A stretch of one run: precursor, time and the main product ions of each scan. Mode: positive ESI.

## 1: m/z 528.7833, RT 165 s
519.766 999
457.206 898
416.353 751
520.266 685
161.134 423
457.708 421
255.212 342
520.766 268
417.356 230
358.171 229
145.051 193
462.752 190
458.210 137
479.138 136
126.129 115
147.118 112
127.040 104
398.341 100
97.029 99
273.222 98
463.253 93
115.040 93
124.113 84
114.092 77
329.086 76
453.745 75
521.269 73
256.215 73
447.745 70
458.363 68
159.118 58
107.087 55
358.842 53
145.103 52

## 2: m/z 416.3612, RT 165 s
273.222 999
161.134 941
398.342 885
255.211 724
399.344 256
274.225 186
147.118 162
256.215 131
162.137 122
159.118 104
126.129 96
114.092 78
173.134 76
145.102 68
124.113 65
135.119 55
133.102 48
107.086 45
163.113 44
149.134 40
199.148 37
121.103 36
215.180 36
400.348 34
151.113 33
213.166 27
187.149 25
109.103 25

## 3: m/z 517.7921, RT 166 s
416.353 999
417.356 294
255.212 166
145.051 93
161.134 83
273.223 67
127.040 64
97.029 61
115.040 52
418.359 48
398.342 41
256.216 36
163.061 34
85.029 32
147.118 24
133.051 22
435.274 21

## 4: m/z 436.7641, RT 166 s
416.352 999
417.355 298
255.212 107
273.222 96
161.134 93
398.342 67
418.359 49
145.052 28
97.031 24
399.346 24
256.216 22
147.119 22

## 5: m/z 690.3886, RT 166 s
578.405 999
416.352 406
579.408 353
145.051 127
417.355 120
163.062 75
580.411 74
255.212 74
295.103 66
115.040 59
133.051 48
127.040 40
97.029 32
273.222 31
325.114 31
259.083 27
241.072 24
560.394 23
435.274 22

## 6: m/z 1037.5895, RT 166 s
1034.558 999
1035.561 938
416.352 75
578.405 32
417.356 30
273.222 24
255.212 23
163.062 22
145.051 22
398.342 21

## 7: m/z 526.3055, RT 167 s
519.767 999
416.353 968
457.207 860
520.267 546
161.134 422
255.212 365
457.708 328
417.355 295
145.051 211
358.173 201
462.751 160
479.136 145
520.766 139
97.029 128
127.040 121
115.040 111
273.222 111
126.129 110
147.118 105
463.254 82
329.084 81
398.342 79
447.745 77
256.215 76
85.029 75
124.113 72
453.747 68
114.092 68
458.362 67
458.210 67
159.118 67
163.061 67
242.057 55
145.103 50
133.050 47

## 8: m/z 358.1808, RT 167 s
237.029 999
161.134 950
219.019 628
255.211 503
279.041 416
201.009 408
261.029 395
147.118 338
177.010 311
173.133 280
273.222 242
189.008 194
158.998 182
97.030 179
162.136 176
98.977 160
159.119 158
316.264 152
191.041 147
145.101 135
182.036 134
255.040 134
256.213 130
213.009 126
303.043 124
194.998 121
170.998 117
345.054 113
146.998 101
145.051 98
126.129 96
207.018 96
133.103 92
105.071 86
161.015 86
93.070 86

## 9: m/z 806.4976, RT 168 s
578.403 999
579.410 369
580.413 82
416.355 62
255.211 45
435.275 37
273.223 33
560.398 30
561.379 25
163.061 25
161.132 23
398.335 22
436.280 21

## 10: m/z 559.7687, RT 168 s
527.763 999
528.267 803
457.206 626
416.352 484
528.770 472
457.708 352
161.132 332
363.059 297
149.097 255
237.029 242
389.707 237
536.754 231
326.692 225
470.737 208
529.270 155
557.773 149
417.357 144
219.018 139
163.113 137
471.234 128
537.257 128
381.070 124
131.087 124
518.760 121
479.135 118
255.213 110
390.210 109
201.008 103
519.257 95
345.051 91
327.195 89
317.687 83
177.010 78
161.012 75
121.104 74
519.760 71

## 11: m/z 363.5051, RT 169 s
234.990 999
277.004 481
161.133 386
204.980 307
255.214 264
174.968 262
216.977 243
176.985 225
289.001 211
198.971 199
210.968 193
186.974 178
316.267 156
173.133 152
126.127 136
339.217 128
159.121 123
313.005 121
273.221 110
144.962 108
109.104 106
162.969 100
131.087 99
147.116 97
258.990 94
235.995 92
124.117 89
188.986 87
158.975 85
150.970 84
290.250 82
200.986 75
304.265 70
97.032 69
222.975 68
85.028 65

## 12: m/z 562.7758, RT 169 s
416.349 999
237.030 396
255.212 385
528.772 381
417.359 343
363.060 326
529.276 235
219.020 211
279.036 210
389.710 203
537.246 198
381.074 198
326.692 171
201.006 166
560.388 151
390.215 142
398.342 139
536.758 136
277.002 118
273.220 112
529.769 112
418.357 110
161.134 103
444.347 90
189.007 89
345.048 88
382.074 87
471.241 84
303.044 82
291.047 75
379.032 75
459.362 75
458.377 75
539.766 73
470.732 72
423.075 71

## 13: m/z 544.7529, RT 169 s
416.353 999
417.355 383
414.335 317
255.212 315
273.223 269
275.992 256
474.354 246
145.052 205
161.134 186
378.024 149
276.998 137
435.278 131
127.041 127
97.030 110
163.063 98
379.032 94
288.999 90
287.994 82
398.343 81
385.308 79
256.220 78
215.977 77
234.989 76
415.345 69
290.012 66
85.031 63
145.103 63
203.971 63
199.979 61
271.997 59
313.001 59
458.362 52
302.010 51
311.987 51
147.119 49
475.354 49

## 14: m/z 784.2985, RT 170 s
314.140 999
177.055 742
325.107 366
315.145 273
351.087 224
462.189 195
178.058 56
326.109 52
189.086 50
293.075 45
291.090 42
307.092 42
115.044 41
145.031 37
643.714 36
237.033 36
476.171 36
443.741 35

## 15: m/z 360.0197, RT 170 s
237.030 999
161.132 562
219.019 484
279.039 364
201.010 340
177.010 315
261.033 299
173.135 282
158.999 274
255.211 261
189.008 230
98.975 200
121.102 196
213.010 190
316.262 189
97.029 186
105.072 176
145.102 152
147.119 149
255.042 142
133.102 128
207.022 123
273.220 120
238.033 114
134.994 113
149.135 113
161.016 112
231.018 112
315.037 108
105.037 105
213.164 104
131.087 103
159.117 103
162.142 100
135.118 98
234.995 98

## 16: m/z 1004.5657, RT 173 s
416.350 999
1002.540 606
417.353 477
255.209 474
115.041 416
578.405 398
295.103 334
398.341 319
435.276 302
273.222 287
133.052 252
163.063 229
223.057 188
399.353 177
872.517 174
259.082 161
416.294 156
241.074 153
114.093 135
842.482 123
987.529 113
986.551 105

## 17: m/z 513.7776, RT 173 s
416.351 999
442.202 781
161.134 733
504.758 724
255.215 548
505.259 438
449.128 374
115.041 364
442.704 310
417.357 297
505.766 245
126.130 241
147.117 209
127.041 193
162.135 176
450.126 174
97.031 168
124.113 163
145.101 147
506.274 137
443.198 126
107.085 111
173.134 104
398.342 102
241.070 97
175.042 95
97.066 94
85.031 93
273.221 93
119.086 89
447.749 89

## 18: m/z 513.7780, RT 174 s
416.353 999
161.133 603
255.212 414
442.196 406
504.761 387
449.127 360
505.262 346
97.029 226
417.353 218
442.704 214
162.138 192
147.121 192
450.137 185
114.093 171
145.052 161
109.065 144
127.038 137
153.130 137
126.127 127
447.747 122
505.773 113
448.245 111
133.107 109
273.221 102
301.091 100
145.102 94
443.200 93
299.078 92
133.047 91
173.135 91
115.037 89
398.333 89
185.044 87

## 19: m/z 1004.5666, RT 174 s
416.354 999
255.214 364
398.342 361
435.277 337
273.226 332
417.352 291
145.052 244
578.418 239
114.093 207
399.351 202
986.536 192
241.074 172
163.060 160
259.084 158
872.485 143
578.387 133
133.052 129
295.105 124
256.224 112
579.407 112
144.137 110
622.025 100
416.315 99
274.224 99
161.132 97
223.066 97
578.338 96
437.278 95

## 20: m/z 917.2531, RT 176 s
609.124 999
610.125 378
301.034 270
177.056 256
591.107 166
914.485 135
178.058 119
611.118 117
449.089 115
327.054 105
371.044 103
592.125 101
485.061 98
915.514 87
125.023 85
353.018 72
477.077 72
644.023 70
545.116 65
591.059 63
467.082 62
622.038 59
450.084 56
153.026 55
573.104 52
588.430 50

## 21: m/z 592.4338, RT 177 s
590.405 999
572.395 112
255.213 89
253.195 70
140.145 59
574.397 58
573.394 55
576.397 49
147.119 48
121.103 41
271.202 37
148.125 36
138.128 31
84.082 26
344.147 26
158.109 24
345.175 24
273.219 23
255.184 22
145.053 22
590.245 22
120.081 21
97.030 21

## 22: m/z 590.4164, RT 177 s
572.396 999
253.195 906
157.103 642
573.397 515
140.143 290
147.117 265
255.210 262
145.103 226
417.356 212
271.215 205
127.045 197
574.380 197
133.101 194
128.109 186
254.196 176
213.168 159
159.121 145
435.277 137
125.051 131
105.074 128
95.054 123
335.177 122
315.277 120

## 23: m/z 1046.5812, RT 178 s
140.111 999
253.196 719
622.034 719
255.211 674
273.214 636
147.117 613
145.050 605
1007.426 583

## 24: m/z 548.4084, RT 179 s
255.212 999
161.133 762
530.381 683
416.348 625
136.077 482
174.070 449
147.115 439
173.062 413
519.767 410
216.978 388
253.196 388
256.220 374
531.377 370
405.264 367
153.061 295
200.152 280
417.359 277

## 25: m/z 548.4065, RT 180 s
255.212 999
530.380 484
161.133 298
531.385 252
256.212 189
147.117 153
114.092 150
405.258 140
126.126 83
530.307 79
162.138 70
406.272 69
145.105 66
133.102 64
173.136 64
159.116 60
97.031 50
253.197 48
398.344 46
257.224 42
494.010 41
135.116 40
121.100 35
273.221 35
532.395 35
416.348 34
187.150 33
124.111 32
109.102 32
151.119 31
145.053 30
144.136 29
185.136 29
171.123 27
110.077 27
271.210 27

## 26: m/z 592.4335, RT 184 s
574.411 999
255.211 665
575.409 373
161.133 310
147.117 297
140.143 213
128.106 141
273.222 139
435.272 117
576.410 103
256.216 87
159.118 82
141.149 75
145.102 72
127.041 68
138.130 66
173.138 66
84.083 64
107.087 60
109.103 57
91.046 55
574.285 44

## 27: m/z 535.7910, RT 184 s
430.368 999
526.768 788
161.134 680
255.213 540
527.275 400
457.199 287
469.756 282
115.040 277
111.082 272
140.145 261
431.372 232
145.050 212
412.349 206
479.135 189
147.118 154
163.062 149
109.069 148
95.050 145
470.258 123
138.126 120
133.099 120
178.156 115
107.087 111
121.097 101
139.131 100
127.040 98
145.102 97
347.102 91
481.140 88
84.082 85
527.761 85
435.264 84

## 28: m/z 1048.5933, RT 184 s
592.420 999
430.364 792
1030.549 676
325.109 454
140.140 446
203.138 442
145.048 430
163.068 418
271.207 414
128.115 406
622.021 402
435.276 374
115.037 370
97.028 338

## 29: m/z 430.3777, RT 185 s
412.355 999
161.133 974
255.212 861
273.220 755
140.141 315
413.360 302
147.118 181
138.130 174
121.102 160
145.104 142
274.219 129
128.114 124
173.131 123
95.049 109
149.131 109
237.025 107
112.080 103
82.068 100
256.215 99
107.087 98
109.101 97

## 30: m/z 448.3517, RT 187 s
430.331 999
287.201 802
145.101 327
305.210 295
161.133 228
126.128 209
269.192 204
193.122 201
431.334 192
187.152 179
191.109 178
251.180 177
147.118 161
114.094 148
430.292 137
179.108 124
288.200 120
186.141 118
135.120 107
173.132 107
227.180 102
231.142 100
95.087 97
187.113 94
107.085 87
432.332 87
306.217 84
209.128 83
160.118 81
227.144 80
159.123 79
247.174 74
183.116 73
275.199 71
163.115 68
124.114 68

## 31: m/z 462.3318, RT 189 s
273.186 999
301.181 827
444.312 768
445.314 280
302.185 227
274.188 226
237.164 223
283.167 211
124.112 181
255.178 166
319.191 136
145.101 107
126.128 82
159.117 77
93.069 75
238.165 64
195.103 62
215.148 61
115.095 57
213.164 57
256.189 55
133.106 54
259.180 54
274.157 52
237.141 51
167.150 49
217.123 49
173.132 47
119.082 46
151.075 45
257.192 44
416.234 43
213.043 43
172.124 42
284.189 42

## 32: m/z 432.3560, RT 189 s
414.339 999
273.222 675
255.214 341
161.133 315
415.346 257
430.337 122
385.311 117
147.119 114
274.219 95
396.332 77
163.113 75
159.115 65
430.377 59
209.146 56
133.106 55
251.183 55
337.211 53
145.099 51
107.089 48
339.222 47
93.071 44
125.065 43
161.095 43
164.077 41
331.222 40
416.344 40

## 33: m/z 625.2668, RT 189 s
622.029 999
623.031 318
540.007 133
477.989 50
201.056 47
558.016 46
475.994 38
541.008 37
460.175 36
323.092 33
393.971 33
455.987 27
297.113 22
413.976 21
488.173 20

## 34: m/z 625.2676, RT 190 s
622.029 999
623.032 310
540.006 154
477.990 62
201.056 57
558.018 53
323.092 49
393.971 48
460.175 44
541.010 43
475.993 37
455.989 30
413.978 27
415.971 25
297.113 24
488.170 24
331.954 21

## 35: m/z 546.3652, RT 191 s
156.078 999
492.321 395
510.332 379
528.342 305
110.072 282
493.325 167
337.254 140
511.334 116
529.344 115
157.082 71
446.315 55
319.242 53
338.256 49
355.265 38
213.166 27
474.311 24
111.076 22
227.182 22
225.165 22

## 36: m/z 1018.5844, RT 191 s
416.358 999
273.214 572
578.400 420
398.343 284
665.210 278
309.120 262
97.011 259
408.208 253
179.071 247
1000.552 247

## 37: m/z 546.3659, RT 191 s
156.078 999
492.323 420
510.331 336
110.072 333
528.343 255
493.323 129
337.251 122
511.332 95
157.080 83
529.347 70
319.244 66
474.307 42
446.320 41
229.162 36
338.252 35
494.325 33
111.076 28
223.150 25
295.202 24

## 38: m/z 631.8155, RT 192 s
207.068 999
416.355 320
417.357 206
175.040 190
161.132 155
479.135 107
255.213 102
208.066 90
126.129 73
124.116 69
347.099 65
85.028 65
97.028 59
107.086 55
201.166 50
115.041 49
369.122 48
163.147 46
578.412 45
623.794 45
147.118 44
560.726 44
561.227 44
550.764 43
97.064 42
177.061 42
273.224 41
337.213 39
325.102 38
145.050 37
480.138 37
416.274 37
622.038 36
329.099 35
150.079 34
113.075 33

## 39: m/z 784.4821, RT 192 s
207.066 999
369.118 190
255.211 188
766.451 172
208.070 159
641.326 100
767.457 96
161.135 71
291.091 68
175.040 65
256.213 63
642.323 45
127.113 42
642.357 41
181.057 40
107.089 39
370.117 39
351.083 37
309.096 35
177.061 34
145.030 33
126.128 33
173.133 31
97.029 28
625.123 27
255.171 26
399.338 26
325.105 25
186.925 25

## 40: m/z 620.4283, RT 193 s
540.006 999
477.990 378
558.017 363
475.995 236
393.971 226
455.989 209
415.973 155
413.978 132
331.955 102
541.010 102
351.962 87
289.945 66
457.984 58
353.956 55
269.939 53
291.942 48
287.949 47
478.983 47
373.967 46
395.966 38
349.966 38
333.951 38
125.993 38
290.928 38
329.957 35
311.950 35
274.934 34
416.961 32
309.955 30
371.966 29
245.939 29
354.938 28
391.976 28
255.210 27
602.020 27
352.944 27

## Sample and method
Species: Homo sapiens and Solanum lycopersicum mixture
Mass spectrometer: maXis
Study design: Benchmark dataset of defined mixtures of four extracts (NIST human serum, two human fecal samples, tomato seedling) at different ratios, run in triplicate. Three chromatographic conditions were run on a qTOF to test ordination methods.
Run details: extract: 70/30 methanol/water, SPE Oasis HLB; serum percent: 0; material: mixture of human serum (NIST SRM 1950), human fecal extracts and tomato seedling extract
Project: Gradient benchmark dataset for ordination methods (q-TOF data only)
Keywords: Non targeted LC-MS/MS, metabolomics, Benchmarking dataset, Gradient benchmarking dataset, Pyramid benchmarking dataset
